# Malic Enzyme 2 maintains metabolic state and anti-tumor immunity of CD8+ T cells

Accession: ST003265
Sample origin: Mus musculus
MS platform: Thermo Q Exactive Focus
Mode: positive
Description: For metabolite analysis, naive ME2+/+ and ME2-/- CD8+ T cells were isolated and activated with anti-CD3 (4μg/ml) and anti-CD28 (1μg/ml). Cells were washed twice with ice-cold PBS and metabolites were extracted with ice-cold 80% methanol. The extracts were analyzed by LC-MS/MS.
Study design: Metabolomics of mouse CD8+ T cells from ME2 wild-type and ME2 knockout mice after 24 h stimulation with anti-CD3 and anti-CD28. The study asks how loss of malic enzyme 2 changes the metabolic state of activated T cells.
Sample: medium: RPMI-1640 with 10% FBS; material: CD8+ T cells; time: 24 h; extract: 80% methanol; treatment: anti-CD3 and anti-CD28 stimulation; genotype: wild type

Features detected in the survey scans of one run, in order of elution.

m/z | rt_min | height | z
970.565 | 25.18 | 1.7e5 | -
820.671 | 25.18 | 1.2e5 | -
274.274 | 25.20 | 1.8e6 | 1
205.086 | 25.20 | 1.1e6 | -
217.107 | 25.20 | 4.4e5 | -
318.300 | 25.20 | 3.6e5 | -
95.085 | 25.20 | 1.8e5 | -
185.081 | 25.20 | 1.7e5 | -
957.227 | 25.20 | 1.5e5 | -
272.258 | 25.20 | 1.3e5 | -
151.096 | 25.21 | 5.7e5 | -
256.263 | 25.21 | 5.1e5 | -
280.263 | 25.21 | 5.0e5 | -
360.985 | 25.21 | 3.2e5 | -
107.070 | 25.21 | 2.9e5 | -
89.060 | 25.21 | 2.9e5 | -
288.290 | 25.21 | 2.3e5 | -
972.479 | 25.21 | 2.1e5 | -
329.316 | 25.23 | 2.3e6 | 1
301.285 | 25.23 | 2.1e6 | 1
114.091 | 25.23 | 1.8e6 | 1
304.261 | 25.23 | 9.0e5 | -
368.259 | 25.23 | 7.1e5 | 1
304.230 | 25.23 | 5.8e5 | -
268.263 | 25.23 | 5.6e5 | -
328.266 | 25.23 | 4.5e5 | -
310.310 | 25.23 | 3.5e5 | -
352.321 | 25.23 | 2.9e5 | -
357.347 | 25.23 | 2.8e5 | -
350.326 | 25.23 | 2.7e5 | -
255.232 | 25.23 | 1.8e5 | -
81.070 | 25.23 | 1.5e5 | -
155.107 | 25.23 | 1.5e5 | -
228.196 | 25.24 | 1.2e6 | 1
346.277 | 25.24 | 7.3e5 | -
240.232 | 25.24 | 6.9e5 | -
336.326 | 25.24 | 5.1e5 | -
284.295 | 25.24 | 5.0e5 | -
172.133 | 25.24 | 3.4e5 | -
246.242 | 25.24 | 3.4e5 | -
330.336 | 25.24 | 2.7e5 | -
228.232 | 25.24 | 2.6e5 | -
198.185 | 25.24 | 2.5e5 | -
381.297 | 25.24 | 2.4e5 | -
275.258 | 25.24 | 2.2e5 | -
970.649 | 25.24 | 2.1e5 | 3
986.630 | 25.24 | 2.1e5 | -
896.136 | 25.24 | 2.0e5 | -
206.089 | 25.24 | 1.7e5 | -
172.170 | 25.24 | 1.4e5 | -
208.169 | 25.24 | 1.2e5 | -
226.180 | 25.26 | 4.9e5 | -
970.734 | 25.26 | 4.5e5 | -
163.133 | 25.26 | 3.5e5 | -
321.315 | 25.26 | 3.5e5 | -
209.153 | 25.26 | 3.0e5 | -
906.899 | 25.26 | 2.9e5 | -
972.648 | 25.26 | 2.2e5 | -
675.676 | 25.26 | 2.1e5 | -
957.393 | 25.26 | 2.0e5 | -
974.480 | 25.26 | 2.0e5 | -
173.132 | 25.26 | 1.6e5 | -
391.284 | 25.28 | 1.3e6 | 1
413.266 | 25.28 | 5.0e5 | 1
383.399 | 25.28 | 2.2e5 | -
262.237 | 25.28 | 2.0e5 | -
299.058 | 25.28 | 1.9e5 | -
986.723 | 25.28 | 1.5e5 | -
896.370 | 25.28 | 1.5e5 | -
207.149 | 25.28 | 1.2e5 | -
970.816 | 25.29 | 3.9e5 | -
211.169 | 25.29 | 1.7e5 | -
181.170 | 25.29 | 1.5e5 | -
142.035 | 25.29 | 1.3e5 | -
376.297 | 25.31 | 1.7e5 | -
896.445 | 25.31 | 1.4e5 | -
290.269 | 25.32 | 4.5e5 | -
441.297 | 25.32 | 1.6e5 | -
125.107 | 25.34 | 2.9e5 | -
419.315 | 25.34 | 2.5e5 | -
366.373 | 25.34 | 2.3e5 | -
109.101 | 25.35 | 1.7e5 | -
161.071 | 25.37 | 9.1e5 | -
358.368 | 25.37 | 5.5e5 | -
316.188 | 25.37 | 2.5e5 | -
142.123 | 25.37 | 2.0e5 | -
165.051 | 25.37 | 1.3e5 | -
171.101 | 25.37 | 1.1e5 | -
80.049 | 25.38 | 1.2e6 | -
218.211 | 25.38 | 4.4e5 | -
175.086 | 25.38 | 2.6e5 | -
122.096 | 25.38 | 1.9e5 | -
202.180 | 25.38 | 1.3e5 | -
971.068 | 25.38 | 1.3e5 | -
501.199 | 25.38 | 1.2e5 | -
357.261 | 25.38 | 1.2e5 | -
289.274 | 25.38 | 1.1e5 | -
156.138 | 25.40 | 5.3e5 | -
320.256 | 25.40 | 1.7e5 | -
169.076 | 25.41 | 6.4e5 | -
